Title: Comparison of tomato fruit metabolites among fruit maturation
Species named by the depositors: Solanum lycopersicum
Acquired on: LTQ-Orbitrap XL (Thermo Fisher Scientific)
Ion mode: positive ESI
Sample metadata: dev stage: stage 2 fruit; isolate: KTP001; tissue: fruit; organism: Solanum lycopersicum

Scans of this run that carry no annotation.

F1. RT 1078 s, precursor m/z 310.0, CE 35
Mz:202.0 int:0.04
Mz:203.9 int:0.09
Mz:207.9 int:0.03
Mz:243.9 int:0.15
Mz:245.9 int:0.30
Mz:247.0 int:0.05
Mz:267.8 int:0.32
Mz:281.8 int:0.84
Mz:292.1 int:0.06
Mz:309.9 int:1.00

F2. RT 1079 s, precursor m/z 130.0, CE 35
Mz:83.8 int:0.24
Mz:101.9 int:0.01
Mz:129.8 int:1.00

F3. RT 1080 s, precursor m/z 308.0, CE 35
Mz:202.0 int:0.15
Mz:208.0 int:0.03
Mz:208.8 int:0.04
Mz:244.0 int:0.44
Mz:244.9 int:0.07
Mz:263.0 int:0.02
Mz:265.9 int:0.40
Mz:280.0 int:0.78
Mz:290.0 int:0.08
Mz:307.9 int:1.00

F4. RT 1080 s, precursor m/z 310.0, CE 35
Mz:113.8 int:0.04
Mz:202.0 int:0.03
Mz:203.8 int:0.07
Mz:244.0 int:0.13
Mz:245.9 int:0.31
Mz:247.0 int:0.04
Mz:267.8 int:0.36
Mz:281.9 int:0.89
Mz:292.1 int:0.08
Mz:309.9 int:1.00

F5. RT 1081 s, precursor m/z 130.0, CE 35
Mz:83.8 int:0.25
Mz:102.0 int:0.01
Mz:110.0 int:0.01
Mz:112.0 int:0.01
Mz:129.8 int:1.00

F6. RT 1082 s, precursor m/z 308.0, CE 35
Mz:201.8 int:0.10
Mz:208.1 int:0.04
Mz:209.0 int:0.04
Mz:243.9 int:0.41
Mz:244.9 int:0.07
Mz:265.8 int:0.36
Mz:279.9 int:0.81
Mz:289.9 int:0.10
Mz:290.9 int:0.03
Mz:307.9 int:1.00

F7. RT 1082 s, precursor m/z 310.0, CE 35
Mz:114.0 int:0.06
Mz:202.0 int:0.04
Mz:203.9 int:0.09
Mz:244.0 int:0.14
Mz:245.9 int:0.33
Mz:247.0 int:0.06
Mz:267.8 int:0.36
Mz:281.9 int:0.85
Mz:292.0 int:0.04
Mz:309.9 int:1.00

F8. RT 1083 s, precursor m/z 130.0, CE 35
Mz:83.8 int:0.26
Mz:102.0 int:0.01
Mz:111.9 int:0.01
Mz:129.9 int:1.00

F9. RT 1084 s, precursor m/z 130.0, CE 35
Mz:83.8 int:0.27
Mz:101.9 int:0.01
Mz:111.9 int:0.01
Mz:129.8 int:1.00

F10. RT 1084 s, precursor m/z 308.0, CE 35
Mz:201.9 int:0.12
Mz:207.9 int:0.03
Mz:208.9 int:0.03
Mz:244.0 int:0.38
Mz:244.9 int:0.08
Mz:265.8 int:0.34
Mz:279.9 int:0.79
Mz:281.0 int:0.03
Mz:290.1 int:0.06
Mz:307.9 int:1.00

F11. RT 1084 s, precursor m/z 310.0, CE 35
Mz:113.9 int:0.03
Mz:201.9 int:0.04
Mz:203.9 int:0.08
Mz:243.9 int:0.20
Mz:245.9 int:0.33
Mz:247.0 int:0.04
Mz:267.8 int:0.39
Mz:281.9 int:0.96
Mz:291.9 int:0.07
Mz:309.9 int:1.00

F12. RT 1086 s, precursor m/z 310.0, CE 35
Mz:113.9 int:0.04
Mz:201.9 int:0.04
Mz:203.8 int:0.10
Mz:244.0 int:0.15
Mz:245.9 int:0.29
Mz:246.9 int:0.07
Mz:267.8 int:0.35
Mz:281.9 int:0.86
Mz:292.1 int:0.08
Mz:309.8 int:1.00
